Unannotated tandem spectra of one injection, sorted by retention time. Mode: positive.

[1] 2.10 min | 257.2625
1. 95.0827 (47)
2. 103.0739 (100)
3. 109.0989 (34)
4. 111.0795 (47)
5. 131.1032 (60)
6. 135.1166 (43)
7. 139.1106 (38)
8. 145.1223 (64)
9. 149.1317 (33)
10. 159.1363 (64)
11. 167.1432 (57)
12. 187.1667 (45)
13. 201.1853 (31)
14. 205.1746 (36)
15. 215.1965 (49)
16. 219.2064 (42)
17. 233.2049 (34)
18. 237.2217 (36)

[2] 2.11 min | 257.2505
1. 97.0979 (44)
2. 103.0752 (100)
3. 111.0774 (42)
4. 117.0901 (64)
5. 122.1033 (38)
6. 123.1146 (35)
7. 131.1050 (73)
8. 139.1113 (29)
9. 145.1216 (59)
10. 149.1324 (52)
11. 153.1253 (37)
12. 163.1492 (30)
13. 173.1509 (31)
14. 177.1696 (44)
15. 187.1659 (32)
16. 215.1961 (29)
17. 219.2079 (61)
18. 237.2200 (56)

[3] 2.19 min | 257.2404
1. 95.0874 (45)
2. 103.0770 (74)
3. 110.1021 (40)
4. 121.1046 (43)
5. 125.0952 (64)
6. 135.1131 (67)
7. 153.1243 (40)
8. 159.1409 (40)
9. 167.1430 (47)
10. 173.1531 (41)
11. 175.1444 (66)
12. 181.1547 (69)
13. 187.1667 (47)
14. 193.0621 (40)
15. 205.1775 (40)
16. 219.2025 (100)
17. 237.2183 (90)
18. 250.1278 (40)

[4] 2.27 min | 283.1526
1. 95.0849 (35)
2. 101.0634 (29)
3. 103.0735 (40)
4. 111.1121 (23)
5. 117.0916 (30)
6. 125.0960 (28)
7. 131.1037 (31)
8. 135.1179 (25)
9. 139.1104 (39)
10. 163.1487 (35)
11. 181.1483 (28)
12. 215.1960 (37)
13. 224.0494 (26)
14. 247.2361 (38)
15. 265.2491 (32)
16. 266.2532 (27)
17. 281.1339 (71)
18. 283.1487 (100)

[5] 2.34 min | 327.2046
1. 103.0762 (11)
2. 107.0424 (6)
3. 115.0740 (5)
4. 133.0887 (16)
5. 134.0865 (6)
6. 136.0710 (6)
7. 177.1111 (10)
8. 187.1683 (10)
9. 197.1944 (6)
10. 215.1971 (6)
11. 267.2647 (12)
12. 283.1794 (6)
13. 285.2777 (100)
14. 286.2780 (29)
15. 287.2825 (8)
16. 303.2845 (14)
17. 304.2924 (11)
18. 325.1568 (9)

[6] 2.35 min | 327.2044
1. 111.1134 (9)
2. 125.0956 (6)
3. 132.1094 (6)
4. 140.1132 (10)
5. 159.1358 (10)
6. 169.1889 (6)
7. 177.1093 (9)
8. 194.0550 (6)
9. 213.1853 (7)
10. 215.1990 (10)
11. 240.1485 (6)
12. 249.2493 (8)
13. 267.2651 (21)
14. 285.2778 (100)
15. 286.2801 (37)
16. 303.2866 (26)
17. 304.2904 (8)
18. 325.1606 (14)

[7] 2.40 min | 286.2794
1. 97.9390 (25)
2. 99.0815 (25)
3. 103.0750 (93)
4. 109.0995 (28)
5. 111.0785 (36)
6. 117.0917 (38)
7. 131.1055 (64)
8. 135.1140 (38)
9. 153.1318 (34)
10. 165.0715 (28)
11. 173.1516 (33)
12. 187.1700 (32)
13. 191.1735 (25)
14. 201.1840 (40)
15. 222.1162 (26)
16. 241.0306 (27)
17. 284.1559 (41)
18. 286.2809 (100)

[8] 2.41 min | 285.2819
1. 101.0564 (18)
2. 103.0749 (29)
3. 107.0849 (22)
4. 117.0888 (22)
5. 125.1328 (22)
6. 139.1111 (21)
7. 149.1316 (31)
8. 163.1449 (28)
9. 187.1700 (22)
10. 195.1016 (19)
11. 201.1831 (52)
12. 215.1957 (22)
13. 230.2187 (19)
14. 243.2291 (23)
15. 265.1375 (28)
16. 265.2525 (27)
17. 283.1109 (27)
18. 283.1479 (100)

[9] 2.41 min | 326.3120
1. 103.0750 (6)
2. 113.1288 (6)
3. 117.0903 (6)
4. 125.0930 (7)
5. 133.0843 (15)
6. 137.0613 (13)
7. 173.0677 (8)
8. 175.0387 (11)
9. 183.1027 (6)
10. 215.1319 (6)
11. 223.2080 (9)
12. 267.2667 (30)
13. 268.2730 (13)
14. 285.2780 (100)
15. 286.2806 (22)
16. 303.2891 (37)
17. 310.1883 (8)
18. 324.1526 (6)

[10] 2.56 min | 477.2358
1. 133.0504 (4)
2. 134.0967 (4)
3. 149.0944 (4)
4. 175.1050 (4)
5. 177.1088 (11)
6. 181.0476 (7)
7. 219.1337 (4)
8. 245.1141 (5)
9. 259.0814 (6)
10. 295.0959 (6)
11. 297.1468 (4)
12. 330.1706 (5)
13. 338.1808 (4)
14. 379.1178 (4)
15. 457.2550 (4)
16. 459.2776 (11)
17. 475.2777 (4)
18. 477.2294 (100)

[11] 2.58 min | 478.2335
1. 115.0400 (50)
2. 130.0541 (50)
3. 133.0802 (77)
4. 137.0577 (44)
5. 149.0627 (42)
6. 167.0615 (54)
7. 181.0484 (48)
8. 187.0691 (52)
9. 191.0999 (44)
10. 194.1105 (44)
11. 199.0751 (79)
12. 203.0742 (48)
13. 204.1195 (42)
14. 221.1365 (48)
15. 396.1282 (46)
16. 459.2805 (98)
17. 460.2845 (98)
18. 476.3079 (100)

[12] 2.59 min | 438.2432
1. 121.0357 (17)
2. 128.1407 (19)
3. 130.9967 (18)
4. 147.1127 (18)
5. 177.0863 (17)
6. 179.0629 (17)
7. 215.0560 (20)
8. 253.0985 (24)
9. 267.8768 (17)
10. 272.0941 (16)
11. 293.0588 (20)
12. 308.0685 (16)
13. 310.2078 (17)
14. 359.1382 (17)
15. 402.1218 (16)
16. 404.2656 (17)
17. 436.0884 (17)
18. 438.2390 (100)

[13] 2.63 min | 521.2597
1. 115.0528 (5)
2. 177.1137 (10)
3. 211.0979 (8)
4. 221.1384 (9)
5. 223.1604 (5)
6. 265.1586 (5)
7. 271.0228 (5)
8. 271.1130 (6)
9. 281.0442 (5)
10. 281.1325 (7)
11. 379.2648 (5)
12. 432.1573 (5)
13. 498.4893 (11)
14. 503.3047 (24)
15. 504.3041 (12)
16. 507.4908 (11)
17. 519.1437 (10)
18. 521.2557 (100)

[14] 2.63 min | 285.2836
1. 102.0923 (45)
2. 122.0330 (60)
3. 123.0785 (38)
4. 149.1299 (60)
5. 153.1256 (45)
6. 163.1493 (45)
7. 173.1524 (90)
8. 181.0450 (48)
9. 181.1574 (62)
10. 191.1758 (100)
11. 195.1700 (57)
12. 215.2004 (55)
13. 229.2198 (50)
14. 243.2271 (52)
15. 247.2401 (58)
16. 267.1711 (55)
17. 280.9009 (40)
18. 283.1497 (80)

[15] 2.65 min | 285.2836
1. 95.0863 (55)
2. 101.0591 (58)
3. 103.0742 (48)
4. 109.1010 (49)
5. 111.0778 (50)
6. 111.1148 (51)
7. 117.0904 (93)
8. 135.1101 (51)
9. 139.1105 (100)
10. 157.1196 (49)
11. 184.1183 (49)
12. 187.1704 (68)
13. 195.1721 (48)
14. 201.1859 (50)
15. 211.0975 (54)
16. 215.2007 (55)
17. 247.2428 (69)
18. 283.1515 (80)

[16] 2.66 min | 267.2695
1. 95.0855 (53)
2. 116.0617 (19)
3. 132.9976 (19)
4. 137.1311 (27)
5. 141.0751 (17)
6. 143.0514 (18)
7. 145.0654 (17)
8. 161.0880 (18)
9. 193.0565 (19)
10. 193.0980 (21)
11. 205.0864 (30)
12. 213.1273 (19)
13. 243.1440 (18)
14. 249.1108 (100)
15. 250.1102 (19)
16. 253.0985 (19)
17. 265.1032 (25)
18. 265.1394 (59)

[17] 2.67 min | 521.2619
1. 109.0636 (4)
2. 173.1059 (4)
3. 181.0487 (4)
4. 221.1394 (6)
5. 265.1600 (5)
6. 278.1486 (5)
7. 284.1524 (4)
8. 287.1362 (5)
9. 294.1625 (5)
10. 337.0958 (6)
11. 451.4881 (4)
12. 459.2847 (5)
13. 503.3025 (34)
14. 504.3039 (5)
15. 507.4894 (6)
16. 508.5015 (4)
17. 519.1451 (9)
18. 521.2544 (100)

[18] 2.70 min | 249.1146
1. 91.0503 (6)
2. 103.0528 (8)
3. 115.0528 (9)
4. 127.0538 (6)
5. 128.0665 (6)
6. 129.0705 (8)
7. 131.0854 (7)
8. 132.0158 (6)
9. 141.0697 (6)
10. 143.0823 (12)
11. 143.1132 (9)
12. 148.9317 (6)
13. 169.0752 (7)
14. 187.0779 (6)
15. 199.0751 (6)
16. 231.0987 (12)
17. 247.0871 (6)
18. 249.1111 (100)

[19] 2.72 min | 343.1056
1. 105.0322 (17)
2. 119.0492 (8)
3. 121.0270 (14)
4. 124.0820 (7)
5. 155.0681 (13)
6. 158.9729 (8)
7. 163.0743 (46)
8. 181.0476 (100)
9. 190.8585 (7)
10. 199.0574 (21)
11. 200.0599 (8)
12. 211.0312 (8)
13. 211.0763 (13)
14. 265.0696 (9)
15. 302.7631 (8)
16. 325.0918 (30)
17. 331.2299 (7)
18. 341.1900 (22)

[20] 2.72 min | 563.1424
1. 133.0857 (21)
2. 177.1075 (7)
3. 181.0483 (6)
4. 183.0507 (7)
5. 221.1370 (6)
6. 265.1613 (8)
7. 305.1558 (12)
8. 337.1019 (10)
9. 349.1850 (8)
10. 353.2247 (7)
11. 497.1935 (7)
12. 543.3000 (41)
13. 544.2995 (22)
14. 547.3305 (35)
15. 548.3389 (18)
16. 560.3236 (20)
17. 561.3305 (17)
18. 563.1375 (100)

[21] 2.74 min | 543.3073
1. 133.0844 (27)
2. 151.0403 (12)
3. 155.0679 (16)
4. 167.0685 (20)
5. 177.1103 (15)
6. 181.0494 (17)
7. 189.0892 (11)
8. 195.1237 (12)
9. 217.1083 (12)
10. 239.1463 (10)
11. 265.1646 (14)
12. 305.1562 (11)
13. 343.1008 (17)
14. 349.1837 (23)
15. 393.2072 (14)
16. 455.2433 (15)
17. 480.4799 (11)
18. 543.3016 (100)

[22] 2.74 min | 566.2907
1. 133.0835 (19)
2. 137.0543 (5)
3. 161.0578 (6)
4. 167.0648 (5)
5. 177.1128 (5)
6. 181.0588 (10)
7. 265.1585 (8)
8. 283.1720 (5)
9. 312.1051 (5)
10. 315.6768 (5)
11. 371.1200 (5)
12. 491.9348 (7)
13. 547.3323 (32)
14. 549.3344 (5)
15. 563.1297 (15)
16. 564.1381 (5)
17. 564.3580 (30)
18. 566.2853 (100)

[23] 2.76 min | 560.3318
1. 111.0436 (6)
2. 133.0853 (9)
3. 155.0670 (5)
4. 167.0700 (6)
5. 177.1137 (7)
6. 181.0481 (14)
7. 195.1194 (7)
8. 217.1092 (5)
9. 283.1781 (5)
10. 349.1780 (6)
11. 393.2094 (6)
12. 499.2734 (7)
13. 543.2995 (100)
14. 544.3019 (14)
15. 545.2968 (8)
16. 546.3109 (5)
17. 547.3303 (20)
18. 560.3240 (27)

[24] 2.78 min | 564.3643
1. 133.0817 (29)
2. 158.0492 (13)
3. 167.0703 (12)
4. 181.0477 (12)
5. 200.0947 (11)
6. 219.1483 (12)
7. 221.1436 (13)
8. 235.0980 (11)
9. 255.0158 (11)
10. 319.0131 (12)
11. 321.1295 (12)
12. 322.1635 (11)
13. 337.1037 (21)
14. 338.1002 (11)
15. 356.2467 (12)
16. 487.1050 (13)
17. 547.3303 (100)
18. 548.3362 (26)

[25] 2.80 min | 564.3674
1. 133.0859 (18)
2. 165.0715 (9)
3. 175.0892 (10)
4. 177.1089 (15)
5. 181.0440 (14)
6. 217.1060 (9)
7. 221.1424 (24)
8. 234.9547 (10)
9. 265.1632 (10)
10. 277.1118 (12)
11. 353.2098 (14)
12. 443.6523 (12)
13. 459.2734 (16)
14. 503.3136 (13)
15. 547.3293 (100)
16. 548.3353 (22)
17. 549.3260 (11)
18. 562.2577 (11)

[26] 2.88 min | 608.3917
1. 130.0835 (17)
2. 133.0843 (21)
3. 177.1097 (31)
4. 185.1124 (16)
5. 221.1348 (17)
6. 267.1567 (58)
7. 303.0893 (28)
8. 304.1032 (18)
9. 309.1897 (18)
10. 365.1306 (17)
11. 367.1208 (16)
12. 532.1974 (16)
13. 548.3317 (19)
14. 588.3489 (22)
15. 591.3578 (100)
16. 592.3611 (51)
17. 605.2156 (100)
18. 606.2217 (68)

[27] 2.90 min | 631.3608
1. 99.0400 (26)
2. 133.0839 (60)
3. 177.1126 (68)
4. 199.0966 (46)
5. 217.1005 (26)
6. 221.1395 (35)
7. 223.1397 (27)
8. 305.1576 (100)
9. 331.1756 (26)
10. 343.0976 (39)
11. 349.1789 (38)
12. 375.2003 (31)
13. 437.2390 (34)
14. 481.2653 (36)
15. 509.5521 (28)
16. 543.3025 (32)
17. 596.9900 (28)
18. 629.3073 (28)

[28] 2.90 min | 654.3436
1. 133.0857 (6)
2. 222.0600 (4)
3. 265.0728 (5)
4. 267.1573 (5)
5. 313.2829 (4)
6. 339.1832 (5)
7. 343.1031 (5)
8. 351.1951 (4)
9. 361.2853 (5)
10. 476.2056 (4)
11. 538.7210 (4)
12. 553.1352 (4)
13. 605.7366 (4)
14. 635.3842 (25)
15. 636.3860 (9)
16. 651.3984 (10)
17. 652.4111 (45)
18. 654.3374 (100)

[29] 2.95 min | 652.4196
1. 127.0358 (5)
2. 133.0840 (12)
3. 181.0481 (12)
4. 192.0467 (5)
5. 271.1683 (5)
6. 309.1905 (5)
7. 337.1017 (5)
8. 489.2044 (5)
9. 491.1059 (5)
10. 505.2390 (5)
11. 521.2009 (5)
12. 530.2541 (5)
13. 631.3510 (5)
14. 632.3563 (6)
15. 635.3846 (27)
16. 636.3859 (11)
17. 649.3735 (8)
18. 652.4102 (100)

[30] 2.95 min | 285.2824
1. 98.1082 (42)
2. 117.0910 (82)
3. 121.1003 (50)
4. 135.1199 (60)
5. 145.1194 (70)
6. 149.1301 (42)
7. 177.1603 (62)
8. 187.1112 (44)
9. 187.1705 (52)
10. 192.9100 (54)
11. 206.1097 (48)
12. 215.2004 (70)
13. 229.2127 (100)
14. 247.2472 (50)
15. 248.2459 (44)
16. 256.1567 (42)
17. 261.2401 (44)
18. 267.2100 (46)

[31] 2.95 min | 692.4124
1. 108.0568 (5)
2. 133.0847 (15)
3. 151.0939 (6)
4. 177.1082 (10)
5. 349.1821 (7)
6. 351.1732 (6)
7. 351.2003 (7)
8. 371.2155 (6)
9. 383.2008 (9)
10. 392.2005 (6)
11. 553.5464 (6)
12. 594.8104 (6)
13. 646.6157 (6)
14. 658.2245 (6)
15. 675.3802 (55)
16. 676.3796 (12)
17. 679.4074 (9)
18. 692.4047 (100)

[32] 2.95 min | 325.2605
1. 103.0749 (7)
2. 105.0727 (7)
3. 107.0695 (15)
4. 124.0796 (7)
5. 137.0590 (17)
6. 137.1323 (6)
7. 155.0938 (7)
8. 163.0759 (10)
9. 163.1307 (19)
10. 175.1128 (8)
11. 219.0835 (7)
12. 229.2181 (7)
13. 267.2653 (18)
14. 268.2722 (7)
15. 285.2768 (100)
16. 286.2817 (28)
17. 303.2856 (14)
18. 323.1776 (11)

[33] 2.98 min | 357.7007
1. 133.0844 (16)
2. 227.0598 (10)
3. 230.1126 (18)
4. 241.1357 (10)
5. 261.1290 (6)
6. 263.1506 (9)
7. 285.1604 (7)
8. 305.1564 (6)
9. 327.1721 (8)
10. 338.1928 (35)
11. 338.6909 (18)
12. 340.2097 (7)
13. 346.7094 (15)
14. 347.1655 (7)
15. 349.1847 (100)
16. 349.6847 (37)
17. 350.1826 (9)
18. 351.1975 (9)

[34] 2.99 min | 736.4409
1. 133.0836 (51)
2. 137.0566 (23)
3. 152.0094 (22)
4. 177.1110 (23)
5. 187.0786 (24)
6. 220.1117 (26)
7. 265.1665 (25)
8. 279.1309 (27)
9. 391.1854 (27)
10. 394.0573 (23)
11. 427.2364 (24)
12. 437.1601 (24)
13. 448.2537 (23)
14. 495.2386 (22)
15. 660.9768 (27)
16. 719.4017 (100)
17. 720.4103 (98)
18. 723.4322 (33)

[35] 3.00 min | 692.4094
1. 133.0838 (15)
2. 137.0241 (6)
3. 155.0691 (8)
4. 181.0461 (9)
5. 221.1369 (6)
6. 261.0689 (6)
7. 305.1606 (8)
8. 310.1974 (6)
9. 312.0771 (6)
10. 349.1600 (8)
11. 351.1768 (6)
12. 393.2090 (9)
13. 587.3298 (8)
14. 675.3754 (41)
15. 676.3759 (21)
16. 677.3804 (7)
17. 679.4167 (11)
18. 692.4052 (100)

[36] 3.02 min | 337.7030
1. 133.0849 (13)
2. 144.0752 (14)
3. 166.0857 (12)
4. 177.1116 (22)
5. 188.1012 (21)
6. 199.1240 (23)
7. 210.1125 (20)
8. 232.1290 (14)
9. 233.0658 (6)
10. 243.1525 (12)
11. 296.1849 (7)
12. 303.1695 (6)
13. 308.1788 (6)
14. 318.1967 (22)
15. 318.6980 (24)
16. 329.1848 (100)
17. 329.6909 (23)
18. 330.1881 (8)

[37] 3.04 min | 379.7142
1. 133.0855 (11)
2. 241.1331 (10)
3. 248.1375 (43)
4. 249.1378 (11)
5. 263.1458 (11)
6. 349.1831 (18)
7. 360.2053 (36)
8. 360.7079 (19)
9. 362.2188 (13)
10. 368.7166 (27)
11. 369.2195 (19)
12. 370.7317 (15)
13. 371.1962 (100)
14. 371.6985 (30)
15. 372.1943 (13)
16. 373.2129 (21)
17. 373.7084 (15)
18. 379.7108 (17)

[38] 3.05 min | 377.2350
1. 125.0582 (9)
2. 133.0862 (12)
3. 189.1117 (7)
4. 208.0991 (8)
5. 248.1375 (20)
6. 252.1277 (15)
7. 263.1480 (9)
8. 296.1526 (11)
9. 316.1765 (8)
10. 360.2065 (93)
11. 360.7070 (20)
12. 361.2093 (9)
13. 362.2234 (14)
14. 362.7261 (10)
15. 368.7181 (40)
16. 369.2198 (31)
17. 371.1971 (100)
18. 371.6970 (23)

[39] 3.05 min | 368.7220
1. 111.0413 (8)
2. 133.0842 (23)
3. 209.1512 (8)
4. 218.1281 (14)
5. 219.1233 (10)
6. 230.1082 (9)
7. 243.1474 (7)
8. 252.1274 (7)
9. 263.1501 (13)
10. 285.1621 (8)
11. 307.1702 (13)
12. 349.1830 (7)
13. 360.2050 (100)
14. 360.7063 (29)
15. 361.2050 (9)
16. 362.2221 (10)
17. 367.2083 (20)
18. 368.7217 (18)

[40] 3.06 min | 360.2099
1. 105.0323 (20)
2. 111.0445 (17)
3. 133.0855 (59)
4. 163.0748 (37)
5. 164.0744 (18)
6. 175.0986 (18)
7. 177.1097 (38)
8. 188.1028 (16)
9. 195.1233 (14)
10. 199.1250 (28)
11. 219.1227 (35)
12. 221.1376 (25)
13. 241.1363 (47)
14. 263.1465 (33)
15. 285.1591 (15)
16. 307.1770 (18)
17. 351.1998 (100)
18. 351.6993 (24)

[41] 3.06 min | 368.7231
1. 133.0850 (21)
2. 177.1103 (21)
3. 197.1064 (13)
4. 209.1492 (15)
5. 236.1395 (26)
6. 252.1290 (15)
7. 263.1404 (12)
8. 331.1721 (14)
9. 351.2006 (13)
10. 360.2056 (100)
11. 360.7054 (32)
12. 361.2110 (12)
13. 361.7037 (13)
14. 362.2223 (29)
15. 362.7210 (12)
16. 366.1391 (30)
17. 367.2021 (25)
18. 368.7204 (15)

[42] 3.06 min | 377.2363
1. 171.1029 (31)
2. 189.1119 (36)
3. 230.1108 (12)
4. 233.0708 (13)
5. 248.1392 (57)
6. 252.1221 (12)
7. 263.1503 (11)
8. 305.1594 (12)
9. 349.1864 (17)
10. 360.2077 (57)
11. 360.7076 (27)
12. 362.2240 (31)
13. 368.7185 (38)
14. 369.2212 (15)
15. 370.7343 (40)
16. 371.1960 (100)
17. 371.6992 (28)
18. 372.1997 (14)

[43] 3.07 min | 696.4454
1. 133.0857 (8)
2. 177.1107 (5)
3. 191.0727 (3)
4. 220.1266 (3)
5. 221.1365 (6)
6. 237.1244 (3)
7. 265.1592 (4)
8. 309.1850 (5)
9. 353.2178 (4)
10. 395.1963 (4)
11. 404.2296 (4)
12. 485.2947 (3)
13. 590.6384 (3)
14. 679.4099 (41)
15. 680.4100 (14)
16. 681.4255 (3)
17. 693.4089 (4)
18. 696.4383 (100)

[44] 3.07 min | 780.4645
1. 99.0386 (10)
2. 110.0687 (10)
3. 129.0538 (9)
4. 133.0839 (14)
5. 137.0589 (13)
6. 193.0786 (10)
7. 274.1642 (10)
8. 307.1410 (10)
9. 310.2288 (10)
10. 357.6703 (10)
11. 422.2009 (10)
12. 445.1799 (13)
13. 507.2739 (9)
14. 703.1547 (13)
15. 763.4267 (40)
16. 764.4453 (40)
17. 767.4650 (13)
18. 780.4573 (100)

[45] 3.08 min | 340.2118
1. 102.0676 (12)
2. 124.0816 (24)
3. 133.0846 (100)
4. 146.0935 (12)
5. 155.0976 (36)
6. 163.0751 (16)
7. 164.1003 (11)
8. 177.1106 (83)
9. 181.0482 (10)
10. 186.1152 (8)
11. 199.1237 (63)
12. 221.1366 (57)
13. 239.1493 (8)
14. 243.1481 (31)
15. 265.1631 (14)
16. 318.1959 (9)
17. 338.1119 (7)
18. 340.2084 (88)

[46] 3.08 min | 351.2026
1. 133.0859 (37)
2. 144.0764 (9)
3. 166.0906 (13)
4. 177.1102 (26)
5. 188.1015 (27)
6. 199.1252 (19)
7. 210.1139 (21)
8. 221.1364 (17)
9. 232.1274 (17)
10. 243.1511 (12)
11. 265.1594 (10)
12. 340.2050 (100)
13. 340.7073 (57)
14. 341.2046 (16)
15. 348.7208 (15)
16. 349.1647 (14)
17. 349.2082 (8)
18. 351.1986 (60)

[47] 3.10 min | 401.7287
1. 133.0846 (14)
2. 241.1348 (10)
3. 252.1245 (10)
4. 263.1450 (17)
5. 349.1866 (9)
6. 382.2212 (21)
7. 382.7242 (26)
8. 383.2167 (11)
9. 384.2318 (10)
10. 390.7294 (23)
11. 391.2344 (18)
12. 391.7263 (8)
13. 392.7472 (12)
14. 393.2083 (100)
15. 393.7112 (50)
16. 394.2099 (9)
17. 395.2214 (14)
18. 401.7259 (18)

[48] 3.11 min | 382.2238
1. 111.0425 (9)
2. 122.0637 (9)
3. 133.0856 (53)
4. 155.0672 (10)
5. 177.1118 (19)
6. 188.1028 (18)
7. 195.1204 (11)
8. 197.1080 (24)
9. 219.1223 (33)
10. 221.1360 (16)
11. 241.1346 (35)
12. 263.1472 (22)
13. 285.1615 (31)
14. 305.1568 (11)
15. 307.1761 (11)
16. 373.2110 (36)
17. 373.7146 (16)
18. 382.2186 (100)

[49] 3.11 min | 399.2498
1. 133.0855 (13)
2. 252.1264 (10)
3. 274.1377 (9)
4. 296.1546 (6)
5. 318.1692 (8)
6. 349.1843 (8)
7. 382.2176 (58)
8. 382.7221 (18)
9. 384.2347 (8)
10. 390.7319 (63)
11. 391.1869 (11)
12. 391.2315 (34)
13. 391.7338 (9)
14. 392.7482 (21)
15. 393.2098 (100)
16. 393.7111 (33)
17. 394.2097 (7)
18. 399.2445 (8)

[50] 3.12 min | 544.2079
1. 125.0588 (15)
2. 181.0484 (100)
3. 182.0529 (8)
4. 184.0966 (7)
5. 185.0802 (18)
6. 199.0594 (14)
7. 239.1449 (10)
8. 265.1830 (7)
9. 325.0917 (11)
10. 328.2044 (7)
11. 343.1032 (34)
12. 344.1015 (10)
13. 416.1805 (8)
14. 480.4754 (9)
15. 505.4895 (7)
16. 527.1715 (11)
17. 534.2908 (19)
18. 542.2732 (9)

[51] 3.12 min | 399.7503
1. 111.0450 (7)
2. 133.0843 (10)
3. 221.1395 (8)
4. 230.1087 (11)
5. 261.1313 (9)
6. 263.1519 (10)
7. 296.1497 (15)
8. 382.2173 (52)
9. 382.7195 (29)
10. 390.7318 (49)
11. 391.2330 (62)
12. 391.7323 (18)
13. 392.7479 (13)
14. 393.2105 (100)
15. 393.7091 (44)
16. 394.2133 (22)
17. 398.2483 (8)
18. 399.7547 (10)

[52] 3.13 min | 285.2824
1. 103.0744 (12)
2. 107.0842 (12)
3. 115.0749 (11)
4. 123.1172 (11)
5. 125.0954 (19)
6. 131.1045 (10)
7. 139.1122 (19)
8. 149.1321 (12)
9. 167.1400 (12)
10. 173.1503 (12)
11. 183.1080 (12)
12. 184.1688 (100)
13. 185.1737 (16)
14. 195.1728 (16)
15. 201.1832 (13)
16. 219.1983 (11)
17. 251.1246 (11)
18. 283.1527 (43)

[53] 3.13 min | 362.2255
1. 102.0684 (15)
2. 105.0340 (26)
3. 124.0789 (20)
4. 133.0854 (61)
5. 155.0964 (62)
6. 163.0734 (30)
7. 164.0772 (19)
8. 164.1040 (17)
9. 177.1126 (53)
10. 199.1243 (36)
11. 200.1248 (16)
12. 221.1369 (64)
13. 222.1434 (27)
14. 243.1489 (42)
15. 326.2299 (29)
16. 327.2304 (17)
17. 340.2068 (19)
18. 362.2211 (100)

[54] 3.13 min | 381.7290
1. 133.0856 (29)
2. 144.0772 (5)
3. 155.0986 (5)
4. 177.1113 (15)
5. 210.1158 (7)
6. 221.1406 (6)
7. 233.0655 (5)
8. 254.1413 (5)
9. 265.1638 (5)
10. 276.1578 (11)
11. 362.2189 (35)
12. 362.7210 (9)
13. 363.2270 (12)
14. 370.7339 (25)
15. 371.2350 (16)
16. 373.2121 (100)
17. 373.7129 (52)
18. 374.2130 (16)

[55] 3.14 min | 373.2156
1. 133.0850 (50)
2. 144.0742 (15)
3. 155.0990 (19)
4. 166.0886 (21)
5. 177.1096 (38)
6. 188.1021 (38)
7. 199.1223 (24)
8. 210.1151 (47)
9. 221.1396 (14)
10. 232.1283 (29)
11. 243.1515 (16)
12. 254.1396 (21)
13. 265.1652 (20)
14. 362.2204 (71)
15. 362.7254 (48)
16. 370.7363 (23)
17. 371.2396 (35)
18. 373.2130 (100)

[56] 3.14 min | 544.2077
1. 153.0523 (16)
2. 181.0486 (100)
3. 182.0504 (18)
4. 185.0805 (27)
5. 199.0598 (16)
6. 217.1033 (11)
7. 263.1470 (12)
8. 265.1569 (10)
9. 305.1591 (13)
10. 311.1189 (11)
11. 325.0945 (12)
12. 327.2003 (12)
13. 343.0994 (66)
14. 349.1843 (13)
15. 480.4872 (19)
16. 507.4964 (12)
17. 534.2877 (9)
18. 542.2838 (12)

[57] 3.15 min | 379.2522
1. 133.0855 (23)
2. 166.0922 (7)
3. 177.1117 (18)
4. 199.1249 (11)
5. 210.1154 (7)
6. 232.1295 (16)
7. 243.1480 (7)
8. 254.1384 (9)
9. 276.1572 (12)
10. 362.2203 (52)
11. 362.7221 (19)
12. 363.2223 (7)
13. 370.7337 (63)
14. 371.1947 (8)
15. 371.2363 (15)
16. 373.2119 (100)
17. 373.7150 (22)
18. 374.2143 (8)

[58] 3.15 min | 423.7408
1. 133.0849 (27)
2. 177.1080 (22)
3. 296.1522 (11)
4. 307.6707 (13)
5. 349.1813 (13)
6. 391.1959 (10)
7. 404.2316 (24)
8. 404.7337 (11)
9. 412.7462 (22)
10. 413.2461 (28)
11. 413.7528 (12)
12. 415.2228 (100)
13. 415.7230 (35)
14. 416.2285 (18)
15. 417.2403 (18)
16. 419.2245 (11)
17. 421.7608 (14)
18. 423.7359 (40)

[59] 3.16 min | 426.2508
1. 133.0858 (27)
2. 177.1096 (18)
3. 199.1236 (9)
4. 221.1391 (9)
5. 261.1333 (8)
6. 265.1656 (12)
7. 274.1422 (13)
8. 287.1429 (9)
9. 296.1548 (9)
10. 375.1996 (9)
11. 414.7723 (9)
12. 415.2240 (100)
13. 415.7247 (95)
14. 416.2313 (28)
15. 417.2410 (20)
16. 417.7367 (22)
17. 423.7364 (31)
18. 424.2405 (18)

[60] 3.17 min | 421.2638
1. 133.0852 (11)
2. 177.1128 (7)
3. 230.1105 (5)
4. 274.1383 (5)
5. 296.1523 (5)
6. 305.1570 (5)
7. 340.1732 (5)
8. 347.1651 (5)
9. 404.2323 (34)
10. 404.7321 (13)
11. 412.7457 (63)
12. 413.2465 (33)
13. 413.7501 (8)
14. 414.7597 (8)
15. 415.2226 (100)
16. 415.7247 (37)
17. 416.2262 (9)
18. 421.2596 (16)

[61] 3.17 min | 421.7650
1. 133.0845 (6)
2. 177.1144 (6)
3. 208.1000 (5)
4. 263.1505 (5)
5. 274.1348 (7)
6. 296.1507 (10)
7. 318.1659 (7)
8. 347.1701 (5)
9. 404.2327 (33)
10. 404.7314 (18)
11. 405.2328 (5)
12. 412.7445 (62)
13. 413.2473 (30)
14. 413.7447 (10)
15. 414.7571 (13)
16. 415.2218 (100)
17. 415.7244 (46)
18. 416.2277 (17)

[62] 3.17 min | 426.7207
1. 133.0851 (28)
2. 177.1100 (22)
3. 219.1207 (15)
4. 221.1346 (21)
5. 243.1526 (19)
6. 252.1230 (22)
7. 263.1505 (15)
8. 296.1490 (17)
9. 318.1722 (15)
10. 415.2228 (100)
11. 415.7237 (85)
12. 416.2253 (62)
13. 417.2416 (41)
14. 423.7355 (43)
15. 424.2008 (15)
16. 424.2330 (31)
17. 424.7415 (26)
18. 425.2130 (23)

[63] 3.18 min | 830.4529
1. 221.1306 (9)
2. 231.1396 (6)
3. 242.1801 (6)
4. 270.0809 (6)
5. 339.1940 (6)
6. 349.1970 (6)
7. 364.0832 (6)
8. 422.1436 (6)
9. 618.0453 (7)
10. 642.0235 (7)
11. 706.7546 (6)
12. 750.7491 (6)
13. 811.4946 (10)
14. 826.4844 (6)
15. 827.9116 (6)
16. 828.2244 (6)
17. 828.5129 (21)
18. 830.4429 (100)

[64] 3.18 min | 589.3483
1. 133.0838 (15)
2. 157.0859 (9)
3. 243.1194 (9)
4. 286.0457 (8)
5. 303.0790 (8)
6. 331.1754 (8)
7. 382.2066 (9)
8. 437.2220 (9)
9. 481.2615 (9)
10. 567.3322 (8)
11. 578.3176 (19)
12. 578.8184 (17)
13. 579.8256 (10)
14. 586.3088 (14)
15. 586.8311 (43)
16. 587.3292 (8)
17. 587.8322 (17)
18. 589.3404 (100)

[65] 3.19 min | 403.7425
1. 133.0855 (23)
2. 177.1112 (21)
3. 188.1040 (10)
4. 210.1128 (10)
5. 221.1366 (14)
6. 254.1415 (12)
7. 263.1455 (13)
8. 384.2339 (33)
9. 384.7374 (18)
10. 392.7471 (40)
11. 393.2091 (13)
12. 393.2495 (21)
13. 395.2259 (100)
14. 395.7270 (54)
15. 396.2303 (16)
16. 401.2583 (9)
17. 401.7635 (10)
18. 403.7389 (34)

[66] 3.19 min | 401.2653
1. 133.0840 (22)
2. 166.0912 (7)
3. 177.1119 (9)
4. 219.1248 (8)
5. 221.1351 (12)
6. 233.0733 (8)
7. 254.1427 (9)
8. 265.1609 (11)
9. 384.2321 (46)
10. 384.7352 (23)
11. 392.7485 (74)
12. 393.2109 (7)
13. 393.2480 (25)
14. 393.7443 (15)
15. 395.2248 (100)
16. 395.7254 (37)
17. 396.2247 (8)
18. 401.2677 (11)

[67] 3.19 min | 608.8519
1. 133.0820 (14)
2. 177.1092 (11)
3. 243.1247 (8)
4. 279.1351 (8)
5. 331.1790 (8)
6. 393.2081 (11)
7. 437.2323 (9)
8. 481.2639 (12)
9. 589.3475 (9)
10. 597.8466 (11)
11. 598.3586 (24)
12. 598.8624 (13)
13. 600.3307 (28)
14. 600.8342 (27)
15. 606.3662 (53)
16. 606.8695 (24)
17. 607.1905 (8)
18. 608.8444 (100)

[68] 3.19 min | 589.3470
1. 133.0857 (8)
2. 177.1057 (7)
3. 283.1757 (8)
4. 349.1824 (11)
5. 377.2501 (7)
6. 383.2282 (7)
7. 393.2069 (10)
8. 437.2319 (9)
9. 465.1034 (6)
10. 578.3176 (15)
11. 578.8250 (12)
12. 579.3229 (10)
13. 585.2006 (6)
14. 586.3053 (16)
15. 586.8339 (28)
16. 587.3308 (26)
17. 587.8337 (23)
18. 589.3384 (100)

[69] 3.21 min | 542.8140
1. 133.0857 (18)
2. 155.0704 (18)
3. 181.0488 (100)
4. 185.0800 (26)
5. 199.0595 (24)
6. 325.0905 (15)
7. 337.1011 (18)
8. 343.1012 (49)
9. 349.1826 (16)
10. 523.2978 (20)
11. 527.1749 (22)
12. 528.1756 (18)
13. 531.8137 (67)
14. 532.3121 (47)
15. 534.2938 (55)
16. 534.7969 (53)
17. 540.3295 (21)
18. 540.8333 (17)

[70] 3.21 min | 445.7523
1. 133.0841 (11)
2. 177.1105 (12)
3. 233.0766 (86)
4. 234.0784 (15)
5. 393.2122 (9)
6. 426.2426 (25)
7. 426.7451 (16)
8. 427.2536 (8)
9. 434.7575 (54)
10. 435.2596 (23)
11. 435.7625 (12)
12. 437.2352 (100)
13. 437.7380 (42)
14. 438.2365 (14)
15. 439.2523 (9)
16. 443.2684 (20)
17. 443.7737 (19)
18. 445.7505 (61)

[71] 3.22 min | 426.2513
1. 99.0418 (10)
2. 111.0441 (10)
3. 133.0850 (54)
4. 177.1115 (21)
5. 199.1255 (13)
6. 219.1216 (16)
7. 221.1379 (16)
8. 241.1345 (31)
9. 254.1451 (10)
10. 263.1489 (25)
11. 285.1601 (23)
12. 307.1724 (18)
13. 329.1861 (15)
14. 351.2014 (12)
15. 373.2159 (13)
16. 415.2429 (15)
17. 417.2389 (22)
18. 426.2451 (100)

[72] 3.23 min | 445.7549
1. 133.0833 (12)
2. 177.1092 (12)
3. 233.0765 (72)
4. 234.0799 (19)
5. 393.2087 (7)
6. 426.2433 (17)
7. 426.7481 (13)
8. 434.7579 (37)
9. 435.2570 (21)
10. 435.7628 (10)
11. 437.2344 (100)
12. 437.7390 (40)
13. 438.7380 (7)
14. 439.2528 (14)
15. 439.7563 (7)
16. 443.2708 (11)
17. 443.7730 (10)
18. 445.7486 (64)

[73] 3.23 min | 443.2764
1. 129.0538 (5)
2. 133.0845 (14)
3. 155.0690 (6)
4. 233.0776 (100)
5. 234.0815 (19)
6. 274.1414 (5)
7. 315.6850 (5)
8. 349.1829 (7)
9. 393.2110 (6)
10. 426.2452 (24)
11. 426.7452 (10)
12. 434.7583 (61)
13. 435.2589 (17)
14. 435.7622 (9)
15. 436.7701 (9)
16. 437.2358 (82)
17. 437.7377 (22)
18. 443.2703 (22)

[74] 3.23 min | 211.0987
1. 96.0904 (3)
2. 99.0458 (4)
3. 105.0329 (56)
4. 106.0379 (20)
5. 123.0762 (4)
6. 127.0425 (3)
7. 149.0584 (100)
8. 149.8721 (4)
9. 150.0618 (27)
10. 151.0319 (4)
11. 151.0618 (3)
12. 152.0731 (3)
13. 155.0839 (3)
14. 172.0481 (3)
15. 175.1075 (3)

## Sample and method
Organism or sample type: Homo sapiens
Mass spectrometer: maXis
Preparation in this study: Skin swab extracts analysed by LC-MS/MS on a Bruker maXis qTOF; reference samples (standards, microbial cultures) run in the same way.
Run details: material: skin swab
Dataset: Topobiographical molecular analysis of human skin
